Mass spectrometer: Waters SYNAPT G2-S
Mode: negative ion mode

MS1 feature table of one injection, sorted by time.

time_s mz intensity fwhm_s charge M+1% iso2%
70 134.048 6.8e2 6 - - -
70 839.142 6.7e2 13 - - -
70 259.043 5.9e2 7 - - -
71 333.093 2.3e3 6 - - -
71 355.075 1.0e3 6 - - -
71 401.019 1.0e3 5 - - -
71 353.054 6.4e2 6 - - -
71 437.079 6.1e2 9 - - -
71 486.105 5.4e2 5 - - -
71 428.076 4.7e2 6 - - -
71 199.025 4.6e2 4 - - -
71 379.035 3.6e2 6 - - -
71 124.041 3.6e2 7 - - -
71 735.048 3.4e2 11 - - -
72 279.039 3.2e3 6 1 19 44
72 333.031 2.9e3 5 - - -
72 152.035 2.6e3 6 - - -
72 311.050 2.4e3 5 1 13 -
72 153.031 2.3e3 10 - - -
72 453.075 1.8e3 16 - - -
72 111.020 1.8e3 5 - - -
72 396.137 1.4e3 4 - - -
72 140.036 1.4e3 6 - - -
72 347.109 1.1e3 8 - - -
72 490.081 1.0e3 5 - - -
72 341.079 9.4e2 9 2 28 -
72 342.986 8.8e2 4 - - -
72 475.056 8.3e2 11 1 48 -
72 533.124 7.8e2 5 - - -
72 386.093 6.6e2 13 - - -
72 839.135 6.3e2 9 - - -
72 497.037 6.2e2 12 - - -
72 343.989 5.9e2 12 - - -
72 374.156 5.8e2 5 - - -
72 122.025 5.4e2 5 - - -
72 522.019 5.2e2 5 - - -
72 326.039 4.9e2 11 - - -
72 182.046 4.7e2 7 - - -
72 818.157 3.9e2 7 - - -
72 478.053 3.8e2 5 - - -
72 410.974 3.6e2 4 - - -
72 132.031 3.4e2 4 - - -
73 468.099 2.7e3 5 1 20 -
73 424.135 2.3e3 5 - - -
73 298.069 2.0e3 12 - - -
73 446.117 1.6e3 5 - - -
73 320.051 8.2e2 10 - - -
73 279.992 3.7e2 12 - - -
73 743.188 3.5e2 5 - - -
74 248.054 3.4e3 5 1 13 -
74 163.040 3.3e3 5 1 11 -
74 405.103 3.2e3 4 1 25 -
74 292.079 3.2e3 8 1 10 -
74 470.129 2.7e3 5 1 29 -
74 119.050 1.4e3 5 - - -
74 238.025 1.2e3 5 - - -
74 427.086 1.1e3 4 - - -
74 270.035 9.0e2 6 - - -
74 147.068 8.8e2 6 - - -
74 492.111 8.6e2 6 - - -
74 338.024 7.7e2 5 - - -
74 421.078 7.5e2 6 - - -
74 93.035 5.9e2 5 - - -
74 300.024 5.6e2 4 - - -
74 233.087 5.6e2 5 - - -
74 433.066 5.5e2 4 - - -
74 880.142 5.4e2 6 - - -
74 327.062 5.2e2 6 - - -
74 240.021 4.2e2 6 - - -
74 360.014 3.6e2 7 - - -
74 342.053 3.4e2 12 - - -
75 355.125 7.7e2 10 - - -
75 411.084 7.1e2 9 - - -
75 495.194 5.9e2 7 - - -
75 486.220 5.8e2 6 - - -
75 497.041 5.4e2 9 - - -
75 423.111 4.5e2 7 - - -
75 496.174 4.5e2 5 - - -
75 459.171 4.4e2 4 - - -
75 281.248 3.7e2 43 - - -
75 254.076 3.7e2 15 - - -
75 354.060 3.6e2 18 - - -
75 427.146 3.4e2 4 - - -
76 277.084 7.9e2 20 - - -
76 281.112 5.5e2 8 - - -
76 395.111 4.7e2 8 - - -
77 283.127 1.4e3 5 - - -
77 117.020 1.2e3 6 - - -
77 130.051 9.1e2 4 - - -
77 407.081 9.0e2 6 - - -
77 274.038 7.2e2 17 - - -
77 429.062 6.8e2 6 - - -
77 270.095 5.8e2 5 - - -
77 649.091 4.4e2 12 - - -
79 445.155 5.2e2 11 - - -
79 190.043 4.9e2 23 - - -
79 353.075 4.2e2 18 - - -
79 179.056 3.8e2 35 - - -
80 224.024 9.0e2 5 - - -
80 342.073 5.8e2 5 - - -
